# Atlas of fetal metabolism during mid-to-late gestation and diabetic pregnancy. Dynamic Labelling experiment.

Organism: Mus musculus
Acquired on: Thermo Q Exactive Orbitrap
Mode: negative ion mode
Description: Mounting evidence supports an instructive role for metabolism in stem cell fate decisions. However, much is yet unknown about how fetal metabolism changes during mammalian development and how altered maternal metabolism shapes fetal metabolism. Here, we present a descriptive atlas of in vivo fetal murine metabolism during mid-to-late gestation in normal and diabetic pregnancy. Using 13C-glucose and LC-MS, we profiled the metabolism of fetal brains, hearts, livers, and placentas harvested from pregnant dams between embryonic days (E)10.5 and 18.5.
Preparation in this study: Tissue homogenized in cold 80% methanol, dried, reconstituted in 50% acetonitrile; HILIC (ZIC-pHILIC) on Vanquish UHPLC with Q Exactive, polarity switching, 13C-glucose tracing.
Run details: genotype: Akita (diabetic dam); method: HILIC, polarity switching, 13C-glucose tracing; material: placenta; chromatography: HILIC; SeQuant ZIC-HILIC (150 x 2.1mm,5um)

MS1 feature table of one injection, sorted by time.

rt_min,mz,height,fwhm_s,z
23.28,838.0527,1.0e4,21,-
23.33,386.8787,1.4e4,28,-
23.45,133.9900,1.3e4,27,-
23.45,79.8632,6.9e3,17,-
23.50,120.9948,5.3e4,83,-
23.50,82.9731,3.5e4,93,-
23.50,792.2365,1.1e4,59,-
23.50,673.7625,1.0e4,34,-
23.50,313.1631,9.2e3,80,-
23.56,152.0370,4.9e4,69,-
23.56,178.0527,3.6e4,86,-
23.56,122.9615,2.3e4,82,-
23.56,754.0789,1.1e4,66,-
23.56,799.7229,8.9e3,31,-
23.62,873.3726,1.6e4,31,-
23.62,341.1774,1.1e4,100,-
23.68,116.0337,1.1e4,48,-
23.74,166.0163,1.3e4,69,-
23.79,96.9911,9.2e3,21,-
23.79,286.8891,9.0e3,24,-
23.85,180.0320,8.5e4,104,-
23.85,403.0278,1.8e4,80,-
23.85,381.0249,1.2e4,66,-
23.85,100.0024,7.9e3,38,-
23.85,123.0183,7.8e3,24,-
23.91,162.9517,2.1e4,90,-
23.91,262.1436,1.1e4,128,-
23.91,155.0333,8.3e3,42,-
23.97,122.0312,8.4e3,24,-
24.03,215.0910,1.3e4,90,-
24.09,735.8648,8.9e3,38,-
24.14,340.2016,1.3e4,159,-
24.14,405.0282,1.3e4,62,-
24.14,315.0535,8.9e3,28,-
24.20,330.1696,1.3e4,207,-
24.20,113.0228,1.0e4,45,-
24.25,293.8973,1.0e4,104,-
24.25,185.9697,9.2e3,69,-
24.25,327.1620,8.9e3,27,-
24.37,108.0439,8.6e3,42,-
24.37,253.9049,7.7e3,24,-
24.42,327.1787,1.1e4,55,-
24.42,241.0706,1.0e4,73,-
24.42,153.0904,1.0e4,128,-
24.42,122.0312,9.6e3,21,-
24.42,198.9528,8.8e3,42,-
24.48,94.9821,1.5e4,31,-
24.48,693.7589,1.3e4,86,-
24.48,227.0911,1.3e4,269,-
24.48,298.1547,1.1e4,41,-
24.48,142.9222,9.8e3,86,-
24.48,746.7411,7.8e3,41,-
24.54,147.0660,1.5e4,24,-
24.54,215.1638,1.1e4,69,-
24.54,159.1010,1.0e4,62,-
24.60,221.1168,9.7e3,38,-
24.66,240.1421,1.5e4,203,-
24.66,100.9243,1.1e4,190,-
24.66,137.0228,1.1e4,121,-
24.66,135.0659,8.3e3,45,-
24.71,172.1407,1.2e4,111,-
24.71,127.0384,1.2e4,149,-
24.71,801.8369,8.9e3,45,-
24.77,155.0333,1.0e4,69,-
24.77,141.0540,1.0e4,111,-
24.77,181.0854,8.7e3,69,-
24.77,156.1014,8.6e3,35,-
24.83,211.1325,1.2e4,131,-
24.89,185.0439,1.1e4,79,-
24.95,228.9413,2.7e4,97,-
24.95,188.9462,1.8e4,97,-
24.95,673.7624,1.3e4,62,-
24.95,248.9720,1.2e4,66,-
24.95,833.2748,8.7e3,42,-
24.95,498.8512,8.1e3,31,-
25.00,188.9281,1.9e4,66,-
25.00,121.0391,1.0e4,48,-
25.00,281.1494,9.2e3,49,-
25.06,381.0249,1.1e4,131,-
25.06,735.8649,1.0e4,31,-
25.06,264.1591,9.3e3,59,-
25.06,860.3776,8.7e3,28,-
25.06,223.1325,8.0e3,14,-
25.18,94.9822,1.5e4,42,-
25.18,946.6604,1.2e4,139,-
25.18,129.9986,1.0e4,48,-
25.18,235.1324,9.3e3,34,-
25.23,173.1167,1.1e4,153,-
25.23,210.1121,1.1e4,49,-
25.23,310.9336,8.0e3,24,-
25.30,91.6373,1.4e4,149,-
25.30,270.9274,9.0e3,17,-
25.30,408.8823,7.6e3,38,-
25.35,461.1577,1.2e4,176,-
25.41,693.7589,1.5e4,73,-
25.41,902.1992,1.3e4,69,-
25.41,298.1549,9.7e3,42,-
25.47,799.7226,1.2e4,31,-
25.47,159.1010,1.1e4,66,-
25.47,331.8921,1.1e4,80,-
25.47,922.1964,1.0e4,38,-
25.47,116.0782,1.0e4,104,-
25.47,720.7617,9.9e3,42,-
25.47,79.8632,9.2e3,73,-
25.52,201.1116,9.0e3,28,-
25.58,126.0544,9.7e3,17,-
25.58,653.7896,8.4e3,21,-
25.70,468.8531,1.1e4,90,-
25.70,668.7608,9.1e3,21,-
25.76,294.9197,1.3e4,38,-
25.76,208.0964,1.2e4,227,-
25.76,205.0055,1.0e4,56,-
25.81,417.8600,1.2e4,93,-
25.81,236.1234,9.2e3,65,-
25.81,140.9840,8.6e3,31,-
25.87,253.2161,1.4e4,276,-
25.87,79.8631,1.1e4,21,-
25.87,262.1438,1.0e4,72,-
25.93,182.9669,8.8e3,35,-
25.93,315.0536,8.0e3,28,-
25.98,270.9274,9.3e3,58,-
26.05,125.0592,1.3e4,90,-
26.05,869.2140,1.1e4,21,-
26.05,226.1800,9.9e3,65,-
26.05,88.0388,8.8e3,31,-
26.10,188.9286,2.2e4,52,-
26.10,147.9612,1.2e4,55,-
26.10,248.9721,1.2e4,13,-
26.10,310.9336,1.1e4,44,-
26.10,271.9365,9.4e3,55,-
26.16,228.9420,3.5e4,90,-
26.16,188.9463,2.1e4,79,-
26.16,122.9720,9.9e3,31,-
26.16,185.0439,8.6e3,38,-
26.21,259.1053,1.2e4,231,-
26.21,181.0855,1.0e4,72,-
26.27,141.0540,1.2e4,65,-
26.27,79.8632,1.1e4,24,-
26.27,185.9630,1.1e4,117,-
26.27,946.6607,1.0e4,24,-
26.27,135.0798,9.2e3,38,-
26.33,228.9153,1.5e4,109,-
26.33,127.0384,9.3e3,110,-
26.38,838.3869,1.4e4,34,-
26.38,187.0598,1.2e4,103,-
26.38,292.1906,1.0e4,48,-
26.38,264.1592,7.7e3,38,-
26.44,109.9843,1.7e4,211,-
26.44,898.7010,1.3e4,113,-
26.44,498.8511,1.1e4,79,-
26.50,816.2321,1.6e4,179,-
26.50,140.9840,8.2e3,24,-
26.56,334.9156,1.4e4,114,-
26.56,116.0781,9.8e3,27,-
26.56,345.8991,9.4e3,72,-
26.67,82.9731,4.7e4,131,-
26.67,746.7416,1.4e4,106,-
26.67,158.9870,1.2e4,21,-
26.67,979.3373,1.0e4,44,-
26.67,186.9707,1.0e4,38,-
26.67,165.9717,9.3e3,24,-
26.73,100.9806,1.2e4,45,-
26.73,210.1120,1.1e4,62,-
26.73,866.2599,1.1e4,18,-
26.73,207.1377,1.0e4,52,-
26.73,378.9848,8.5e3,31,-
26.78,188.9288,2.6e4,45,-
26.78,105.0542,1.2e4,38,-
26.78,88.0389,8.9e3,27,-
26.84,79.9554,3.0e4,134,-
26.84,162.9527,2.0e4,117,-
26.84,334.8779,1.2e4,113,-
26.84,194.0806,9.3e3,51,-
26.90,739.7562,1.5e4,107,-
26.90,96.9911,1.1e4,96,-
26.90,205.0054,9.8e3,44,-
26.90,894.6975,9.4e3,41,-
26.90,468.8529,8.1e3,21,-
26.90,325.1546,8.0e3,17,-
26.96,792.7376,1.6e4,197,-
26.96,351.8883,1.4e4,62,-
26.96,975.1772,1.2e4,31,-
26.96,813.2787,1.1e4,34,-
26.96,153.0904,1.1e4,51,-
27.01,159.1011,1.0e4,20,-
27.01,262.1437,9.9e3,34,-
27.01,404.8703,8.5e3,24,-
27.07,886.2578,1.1e4,58,-
27.07,342.9109,1.1e4,93,-
27.07,271.9365,9.4e3,34,-
27.13,905.6877,1.2e4,34,-
27.13,72.0076,8.8e3,41,-
27.19,330.1697,1.0e4,17,-
27.19,122.9721,1.0e4,55,-
27.24,587.7948,1.6e4,217,-
27.24,922.1957,1.3e4,79,-
27.24,951.1826,1.3e4,89,2
27.30,279.2317,1.1e4,55,-
27.30,101.9793,1.1e4,138,-
27.30,292.1908,9.5e3,28,-
27.36,207.0486,1.1e4,41,-
27.36,295.4042,9.4e3,17,-
27.47,133.0503,1.1e4,31,-
27.47,173.1168,9.8e3,51,-
27.53,779.7263,1.2e4,31,-
27.53,129.9986,9.6e3,51,-
27.53,194.9043,9.6e3,24,-
27.58,210.1120,8.9e3,21,-
